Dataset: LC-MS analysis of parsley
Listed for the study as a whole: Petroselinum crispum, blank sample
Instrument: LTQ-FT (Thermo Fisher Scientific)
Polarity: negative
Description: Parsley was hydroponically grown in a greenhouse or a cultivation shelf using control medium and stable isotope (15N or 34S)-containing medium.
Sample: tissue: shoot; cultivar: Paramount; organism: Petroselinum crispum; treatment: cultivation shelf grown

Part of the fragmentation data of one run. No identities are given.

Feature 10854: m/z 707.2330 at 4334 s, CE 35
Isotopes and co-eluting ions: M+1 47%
539.1548   999, 471.2609   888, 663.2881   207, 495.3367   187, 660.8910   100, 688.7423   74, 513.3029   60, 494.6738   59, 635.7750   58, 557.0823   52, 689.4216   52, 307.2039   52, 572.5239   49, 670.6413   43, 348.3492   31

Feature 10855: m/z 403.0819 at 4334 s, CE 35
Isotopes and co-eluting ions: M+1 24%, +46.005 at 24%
371.1685   999, 217.1485   501, 185.0402   186, 357.2114   152, 299.2314   120, 327.1169   113, 339.3671   108, 257.0578   97, 359.2702   88, 329.1888   78, 385.3413   73

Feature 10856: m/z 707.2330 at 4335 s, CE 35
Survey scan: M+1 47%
539.1191   999, 471.0022   666, 540.1237   411, 472.1891   350, 664.3909   283, 689.3153   247, 495.1611   242, 573.4789   200, 690.6450   139, 554.8083   139, 496.1507   126, 672.4311   99, 427.1789   99, 663.1037   89, 331.2859   86, 623.4907   72, 272.8940   60, 595.0502   56

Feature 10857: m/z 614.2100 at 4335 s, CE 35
459.4542   999, 595.2265   984, 422.0111   623, 568.5826   623, 582.1852   586, 569.3985   535, 542.3877   523, 558.2136   472, 545.3915   415, 573.7916   301, 596.9349   292, 567.3129   273, 349.2787   260, 405.3072   253, 306.2961   247, 550.4125   232, 596.2717   230, 581.1371   213

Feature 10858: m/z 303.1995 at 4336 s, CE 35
285.3167   999, 287.2834   39

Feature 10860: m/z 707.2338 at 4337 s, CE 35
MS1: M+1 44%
471.2647   999, 539.1108   964, 540.2740   927, 472.2224   720, 663.1804   279, 664.4882   249, 496.3058   234, 689.4895   167, 495.2053   129, 513.0548   124, 452.7733   116, 427.2871   99, 623.5564   95, 308.1342   93, 661.7794   92, 654.2354   91, 514.2476   90, 375.3502   89

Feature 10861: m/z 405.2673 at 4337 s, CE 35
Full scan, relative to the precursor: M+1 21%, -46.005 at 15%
389.3365   999, 361.1822   313, 310.9996   148, 343.3199   103, 363.4059   38

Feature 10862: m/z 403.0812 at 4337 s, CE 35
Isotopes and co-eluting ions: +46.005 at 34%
371.1262   999, 217.1182   389, 339.3217   167, 185.1596   160, 327.1430   156, 299.2407   109, 385.3595   99, 329.0480   94, 357.2419   85, 187.1144   70, 359.1604   63, 257.0615   63, 384.3470   32

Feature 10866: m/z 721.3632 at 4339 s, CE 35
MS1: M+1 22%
675.2954   999, 471.4538   214, 677.4018   114, 673.4603   86, 703.2573   82, 660.3481   80, 514.5532   70, 693.0015   61, 659.2114   61, 415.0594   49, 633.3724   43, 575.3891   43, 214.9909   43, 397.2846   41, 684.9620   39, 637.8243   33

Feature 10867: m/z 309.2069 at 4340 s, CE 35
291.3322   999, 171.1336   207, 201.2134   85, 273.2354   49, 247.1161   34, 211.1605   33

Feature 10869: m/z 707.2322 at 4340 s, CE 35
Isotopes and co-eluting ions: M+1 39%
539.1433   999, 471.3111   928, 472.3032   731, 540.2239   618, 664.3677   241, 496.2750   158, 495.2029   145, 663.2663   143, 513.1458   142, 427.3622   119, 454.2522   102, 465.4276   102, 689.2896   100, 690.6251   88, 375.2261   86, 646.2779   77, 445.3361   76, 291.2885   73

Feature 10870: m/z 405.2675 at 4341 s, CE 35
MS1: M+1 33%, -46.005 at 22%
389.4180   999, 361.3043   304, 343.3801   263, 310.9190   181

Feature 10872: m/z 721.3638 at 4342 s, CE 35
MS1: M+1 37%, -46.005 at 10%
675.1486   999, 471.4525   551, 397.3060   198, 703.1060   183, 633.5133   124, 673.7333   119, 619.7171   94, 694.6197   91, 677.3920   87, 484.2461   51, 455.5406   50, 589.5241   48, 254.7418   45, 568.9083   44, 241.0822   41, 608.6472   38, 335.2343   30

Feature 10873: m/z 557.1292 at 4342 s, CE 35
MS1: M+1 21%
513.2923   999, 512.6896   93, 538.8157   39, 472.5690   34, 510.8599   34

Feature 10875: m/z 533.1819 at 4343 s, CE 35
497.2436   999, 489.2470   893, 517.8122   814, 500.9736   812, 514.9158   706, 243.8583   635, 251.1977   570, 495.3032   569, 498.2570   505, 487.2564   485, 504.8231   469, 297.2586   421, 496.2744   387, 219.1154   367, 389.1165   354, 339.2019   269, 415.2163   268, 369.0676   237

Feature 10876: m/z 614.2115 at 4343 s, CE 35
595.3736   999, 582.2514   408, 305.3417   300, 550.2838   280, 570.3391   243, 596.3458   242, 443.3922   212, 596.9645   206, 451.2793   185, 599.2512   180, 553.2953   167, 279.2580   160, 235.8015   145, 415.5071   138, 453.4681   136, 245.0159   132, 568.4060   129, 529.4160   129

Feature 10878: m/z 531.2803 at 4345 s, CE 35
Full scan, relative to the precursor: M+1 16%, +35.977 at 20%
485.1461   999, 249.2469   684, 495.4089   208, 496.2203   131, 314.1617   108, 253.1375   105, 234.9879   54, 283.3031   48, 341.4135   43, 446.7436   39, 479.5195   38, 487.3441   31

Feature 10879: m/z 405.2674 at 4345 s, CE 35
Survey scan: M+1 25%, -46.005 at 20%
359.3129   999, 341.3641   221, 387.4195   92, 345.2946   30

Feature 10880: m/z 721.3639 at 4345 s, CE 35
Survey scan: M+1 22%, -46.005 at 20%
675.1325   999, 471.5145   493, 702.9691   387, 677.2796   297, 605.7271   215, 637.0977   153, 623.5637   107, 390.8804   99, 657.3979   94, 694.1185   90, 589.2040   77, 609.7155   66, 659.9087   58, 437.3079   53, 261.2209   49, 397.0233   48, 571.2845   44, 474.3772   38

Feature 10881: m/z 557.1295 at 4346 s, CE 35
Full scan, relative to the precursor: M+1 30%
513.1831   999, 539.3094   51, 512.4809   39, 526.4634   37, 521.4704   34

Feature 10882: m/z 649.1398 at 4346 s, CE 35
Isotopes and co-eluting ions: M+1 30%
606.2314   999, 605.0197   375, 631.3275   139, 590.5389   119, 603.9548   99, 632.2598   75, 285.1695   71, 327.3940   64, 614.1063   61, 485.3394   56, 578.4809   53, 321.2486   52, 314.0318   49, 479.5341   49, 569.4014   44, 575.1753   43, 289.1982   43, 488.1160   39

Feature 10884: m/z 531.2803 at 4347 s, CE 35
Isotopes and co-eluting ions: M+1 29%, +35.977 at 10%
485.1522   999, 249.2010   692, 253.2362   109, 496.3085   50, 487.2728   32

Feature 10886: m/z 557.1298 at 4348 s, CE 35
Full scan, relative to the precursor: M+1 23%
513.1848   999, 539.1776   111, 325.3836   101, 469.3315   73, 423.1227   36, 241.1527   30

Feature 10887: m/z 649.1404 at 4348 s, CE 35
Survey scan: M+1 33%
606.3380   999, 448.1517   223, 604.5391   204, 337.3004   185, 547.0122   172, 325.2850   170, 621.3726   153, 590.3400   111, 557.7943   94, 631.5326   76, 587.7128   75, 554.2127   75, 514.2639   58, 543.3710   54, 632.5182   51, 198.9012   49, 307.3223   47, 318.7394   47

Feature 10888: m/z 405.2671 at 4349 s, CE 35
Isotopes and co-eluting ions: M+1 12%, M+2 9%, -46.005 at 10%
359.2184   999, 341.3759   228, 387.3419   100

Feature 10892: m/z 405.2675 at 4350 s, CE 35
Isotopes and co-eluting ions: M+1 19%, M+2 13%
359.2593   999, 341.3775   366, 387.3064   89, 343.2919   44

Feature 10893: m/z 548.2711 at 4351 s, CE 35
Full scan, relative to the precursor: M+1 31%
512.0673   999, 356.2011   859, 502.1956   788, 424.2136   591, 488.4057   575, 520.0192   506, 510.1877   479, 372.3818   442, 296.3162   438, 530.1840   411, 475.9456   397, 386.2349   343, 369.1398   329, 507.0434   315, 272.1643   270, 472.8671   268, 376.3100   248, 511.2037   232

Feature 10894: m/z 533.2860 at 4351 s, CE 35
487.1519   999, 249.1506   467, 251.3111   375, 250.2110   295, 486.5117   174, 485.2912   121, 497.2036   105, 498.3683   104, 255.3100   70, 254.2263   62, 237.2510   58, 500.9595   55, 489.7136   46, 423.4642   35, 253.1692   33

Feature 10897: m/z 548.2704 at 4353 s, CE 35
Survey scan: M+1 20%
512.1465   999, 516.4965   372, 519.4467   323, 367.0581   312, 530.8290   282, 480.3448   273, 489.7431   186, 502.5118   178, 331.2532   159, 339.3602   154, 528.0046   154, 530.1486   135, 281.1870   129, 422.0604   115, 474.1135   113, 486.3978   110, 354.1354   100, 441.0792   92

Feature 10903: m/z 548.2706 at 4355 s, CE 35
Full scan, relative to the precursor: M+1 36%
455.1402   999, 218.0840   690, 423.8058   679, 512.2648   667, 531.0375   516, 486.5388   445, 191.0542   413, 485.2162   315, 457.9899   309, 469.5582   283, 474.2732   251, 360.3553   210, 384.1935   191, 465.2035   158, 448.1653   150, 406.2627   120, 472.0974   119, 382.2543   104

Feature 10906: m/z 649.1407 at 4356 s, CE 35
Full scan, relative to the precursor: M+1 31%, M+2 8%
605.3378   999, 631.2167   118, 472.7795   76, 495.5425   64, 610.9479   61, 463.0638   50, 613.2044   47, 621.5853   40, 582.7958   38, 575.2715   37, 479.4911   35, 456.8782   33, 501.5384   30

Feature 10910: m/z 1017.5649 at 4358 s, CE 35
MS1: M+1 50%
1011.9531   999, 805.3262   920, 985.3892   628, 999.6038   534, 675.8451   518, 332.8516   477, 589.3700   444, 780.4476   431, 957.7495   182, 847.5715   118

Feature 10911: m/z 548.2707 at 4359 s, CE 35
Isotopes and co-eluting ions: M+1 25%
453.1499   999, 531.3151   599, 529.7844   363, 503.4183   268, 499.3714   264, 535.1670   250, 511.2100   239, 263.1889   176, 436.0272   171, 403.4150   164, 520.6609   160, 417.8379   160, 502.0959   153, 474.9261   141, 424.9615   132, 483.2182   132, 415.1442   124, 207.0838   96

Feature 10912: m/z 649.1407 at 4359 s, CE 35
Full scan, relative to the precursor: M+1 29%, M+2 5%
605.2769   999, 473.5168   40, 611.0768   32

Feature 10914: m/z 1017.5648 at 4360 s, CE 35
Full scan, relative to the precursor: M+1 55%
757.4886   999, 1000.7526   813, 942.0348   635, 767.6854   368, 897.0695   330, 917.5931   317, 897.6943   288, 357.4111   284, 528.1283   274, 741.0770   212, 971.1804   171

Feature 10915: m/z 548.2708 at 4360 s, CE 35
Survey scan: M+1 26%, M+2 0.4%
517.4858   999, 513.4301   711, 412.6817   538, 453.1032   463, 245.1015   401, 489.6908   299, 435.4908   278, 305.1472   277, 393.3415   271, 415.2937   270, 333.2174   267, 531.1578   243, 321.2870   229, 505.3034   210, 463.2318   182, 397.1482   176, 401.2471   156, 285.1259   156

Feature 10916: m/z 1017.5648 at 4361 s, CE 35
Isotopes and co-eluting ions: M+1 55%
849.9832   999, 416.3735   985, 999.9678   955, 758.3917   931, 957.3639   743, 686.1306   673, 840.3271   584, 641.9849   547, 684.3401   519, 550.0952   294, 727.0775   191

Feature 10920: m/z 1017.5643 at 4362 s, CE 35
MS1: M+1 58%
973.6169   999, 685.0980   527, 999.5986   474, 353.4000   112

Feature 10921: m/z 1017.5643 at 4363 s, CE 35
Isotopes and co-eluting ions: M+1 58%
967.2012   999, 685.6035   275, 716.6577   257, 676.9504   167, 768.4545   152

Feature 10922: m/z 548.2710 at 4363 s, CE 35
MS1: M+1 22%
531.5521   999, 518.1511   705, 489.7661   460, 513.1651   388, 451.2413   383, 324.1624   316, 353.3181   263, 521.4327   249, 505.5095   215, 473.3685   203, 534.4077   173, 337.2369   142, 409.3434   131, 517.4327   50

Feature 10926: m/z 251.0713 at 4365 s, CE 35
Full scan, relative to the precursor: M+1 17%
251.0683   999, 206.1644   86, 223.1278   70, 208.1590   62, 207.1054   58, 222.1118   51, 232.2821   26, 233.2106   16, 248.0640   15, 204.8667   12, 181.1370   12, 209.1150   10, 169.0803   10, 236.1362   7, 195.1067   7, 164.9457   6, 224.1719   5

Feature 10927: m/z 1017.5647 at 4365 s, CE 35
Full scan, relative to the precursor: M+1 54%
974.6469   999, 782.4187   563, 1000.5244   395, 818.2068   319, 891.9364   313, 713.1774   278, 397.4000   252, 1001.3311   181, 990.7246   171, 287.0627   107

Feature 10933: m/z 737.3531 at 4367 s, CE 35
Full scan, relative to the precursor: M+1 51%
251.0845   999, 719.5063   108, 435.3281   86, 485.2889   85, 701.4416   62, 585.1332   57, 330.7352   47, 321.0390   42, 486.8754   41, 617.4157   37, 449.3105   33, 639.4539   30

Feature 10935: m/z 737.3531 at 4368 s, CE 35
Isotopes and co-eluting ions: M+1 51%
251.1045   999, 252.3197   956, 702.4101   382, 678.6358   304, 631.2263   287, 449.5035   281, 694.2286   256, 652.6393   192, 700.3499   165, 486.2410   140, 559.9627   137, 589.8775   128, 692.2453   122, 494.4565   116, 673.0432   84, 444.3337   78, 635.9421   75, 674.3776   54

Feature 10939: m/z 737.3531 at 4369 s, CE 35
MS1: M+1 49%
251.0771   999, 677.6336   101, 718.7558   69, 401.2964   67, 695.4634   63, 425.3223   59, 207.0669   57, 467.0614   57, 417.3885   53, 501.4355   49, 363.4490   45, 484.3729   42

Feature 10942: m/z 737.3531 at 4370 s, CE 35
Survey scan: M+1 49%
251.0716   999, 252.2619   509, 486.0928   320, 692.4765   289, 720.4955   233, 719.0088   205, 665.6487   165, 342.2402   150, 678.4158   123, 694.6059   115, 376.3732   89, 651.7168   88, 250.1580   83, 722.8795   48, 487.5604   35

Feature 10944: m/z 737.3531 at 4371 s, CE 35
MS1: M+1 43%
251.0969   999, 485.6732   37, 719.5837   35

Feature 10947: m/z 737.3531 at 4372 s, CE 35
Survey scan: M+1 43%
251.1527   999, 252.0631   394, 402.3973   297, 481.2684   287, 385.3182   207, 543.5078   206, 676.6187   178, 522.4115   171, 702.0517   168, 471.4747   145, 670.0869   122, 373.2012   120, 486.2781   113, 660.3914   97, 279.2592   89, 406.0411   83, 484.4035   81, 708.0162   71

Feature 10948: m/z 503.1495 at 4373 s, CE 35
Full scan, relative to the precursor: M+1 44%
251.0649   999, 485.3819   131, 418.2843   114, 459.4368   91, 457.2156   66, 387.0721   63, 475.2205   52, 215.1983   41, 471.4518   35, 488.3097   34, 449.3575   33, 456.3366   30

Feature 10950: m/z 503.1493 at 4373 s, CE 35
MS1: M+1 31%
251.0532   999, 418.1927   255, 457.0904   71, 387.2065   70, 484.8466   58, 459.2014   46, 445.4157   45, 471.3660   38, 441.3789   31, 419.0243   30

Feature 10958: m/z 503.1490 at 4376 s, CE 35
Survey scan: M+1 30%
251.0634   999, 252.1786   796, 468.1597   60, 471.3004   57, 485.1283   57, 418.2839   45

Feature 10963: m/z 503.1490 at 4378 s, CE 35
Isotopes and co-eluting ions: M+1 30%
251.1536   999, 252.2140   818, 457.1608   94, 467.8601   60, 315.7148   51, 489.1310   44, 441.5299   44, 459.3076   43, 206.8943   34

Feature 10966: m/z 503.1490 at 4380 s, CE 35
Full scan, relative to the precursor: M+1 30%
253.2225   999, 459.2120   777, 250.8983   740, 460.4170   472, 252.2169   434, 145.1484   298, 476.8959   239, 201.0039   233, 231.0632   228, 433.0075   185, 307.0958   179, 381.0220   178, 351.1821   158, 385.2018   121, 297.1230   118, 160.9183   106, 353.1434   105, 176.0659   104

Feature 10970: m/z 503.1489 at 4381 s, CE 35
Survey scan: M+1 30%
252.1860   999, 251.1769   937, 253.1207   645, 487.2881   526, 309.3062   220, 473.4354   207, 413.4031   205, 425.2697   194, 486.3562   131, 436.1569   122, 463.3632   117, 420.9872   114, 458.4716   90, 431.1826   83, 490.2174   76, 474.2637   70, 316.3442   67, 469.3779   64

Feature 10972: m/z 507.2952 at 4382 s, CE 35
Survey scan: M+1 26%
433.3425   999, 415.3555   501, 144.9575   46

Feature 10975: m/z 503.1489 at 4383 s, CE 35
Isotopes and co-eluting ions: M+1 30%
252.1600   999, 251.0876   995, 459.3712   750, 253.1089   719, 461.2230   218, 431.3149   213, 405.2917   201, 469.4016   160, 487.2869   150, 307.0247   126, 488.3166   126, 374.2764   124, 486.5799   89, 437.0962   77, 370.9803   69, 289.3312   58, 249.9586   56, 423.3838   56

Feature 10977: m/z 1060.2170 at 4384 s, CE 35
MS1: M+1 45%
809.2021   999

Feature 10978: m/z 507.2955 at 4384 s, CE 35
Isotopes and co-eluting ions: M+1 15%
433.3341   999, 415.3335   506, 145.0191   42

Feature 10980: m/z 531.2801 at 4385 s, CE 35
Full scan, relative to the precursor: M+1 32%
331.0148   999, 484.8675   865, 249.1650   359, 185.8890   307, 513.4981   299, 259.0578   216, 475.4639   180, 219.1926   176, 408.9564   159, 397.1724   152, 469.4191   152, 417.2916   130, 441.4078   69, 474.3232   65

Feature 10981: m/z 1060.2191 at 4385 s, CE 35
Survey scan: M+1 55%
809.2426   999

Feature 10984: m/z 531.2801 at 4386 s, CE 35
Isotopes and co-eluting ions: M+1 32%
486.1900   999, 316.0103   440, 482.3068   244, 527.2907   166, 502.2305   158, 418.3262   123, 253.1336   118, 515.1387   116, 400.8511   112, 490.4125   107, 464.2745   106, 442.6892   93, 505.5005   91, 398.0997   80, 249.0871   79, 235.1793   68, 471.0049   58, 496.5966   55

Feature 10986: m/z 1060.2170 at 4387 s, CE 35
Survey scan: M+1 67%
809.2333   999

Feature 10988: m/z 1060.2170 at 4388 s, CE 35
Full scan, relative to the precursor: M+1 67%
809.2665   999, 810.2510   739

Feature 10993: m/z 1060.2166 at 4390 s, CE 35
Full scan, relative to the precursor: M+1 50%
809.2438   999, 810.2144   709

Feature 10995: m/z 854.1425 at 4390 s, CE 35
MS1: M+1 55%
809.2711   999, 603.1168   935, 558.2119   457, 559.1978   363, 808.3506   69, 810.2798   52, 602.0900   43

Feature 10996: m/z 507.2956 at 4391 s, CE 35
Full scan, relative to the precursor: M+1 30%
433.3418   999, 415.4107   433, 145.0461   36

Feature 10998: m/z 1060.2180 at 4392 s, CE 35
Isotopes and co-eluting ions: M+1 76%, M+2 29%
809.2714   999, 810.2566   945

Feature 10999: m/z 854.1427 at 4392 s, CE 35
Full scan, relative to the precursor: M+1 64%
809.2350   999, 603.0922   727, 558.2501   372, 559.2615   292, 557.5342   36

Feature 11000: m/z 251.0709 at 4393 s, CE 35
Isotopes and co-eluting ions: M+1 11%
224.1407   999, 225.1301   553, 222.9653   346, 182.1777   282, 207.1777   198, 210.2247   170, 194.1176   157, 191.0452   102, 180.1699   72, 148.1467   61, 235.0975   56, 183.0984   43, 211.2585   42, 106.9049   35, 116.0864   33, 143.1576   33, 226.1066   32

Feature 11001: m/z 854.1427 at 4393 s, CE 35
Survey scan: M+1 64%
809.2801   999, 603.0853   876, 810.2472   665, 559.2247   502, 558.1571   498, 604.0656   391, 560.3052   110, 811.2032   31

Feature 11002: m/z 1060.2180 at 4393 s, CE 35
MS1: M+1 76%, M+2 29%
810.2804   999, 811.3330   588, 809.4280   437

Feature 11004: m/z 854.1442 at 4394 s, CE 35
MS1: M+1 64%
809.2651   999, 603.0898   781, 558.1957   387, 559.1801   364, 808.3381   48, 810.1570   40

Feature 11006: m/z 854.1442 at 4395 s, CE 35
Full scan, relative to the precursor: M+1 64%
809.2433   999, 603.0989   951, 810.2064   627, 559.2151   496, 558.2053   472, 604.1048   264, 560.2217   141

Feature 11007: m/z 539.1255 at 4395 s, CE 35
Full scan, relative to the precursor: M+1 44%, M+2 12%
521.2701   999, 447.7447   555, 524.6971   530, 319.2979   492, 476.0449   418, 431.0981   358, 464.9407   329, 492.8893   324, 495.7120   322, 520.5938   295, 339.1632   290, 412.9259   286, 493.8844   253, 463.2338   233, 347.1700   230, 492.1901   201, 467.3127   184, 420.4149   182
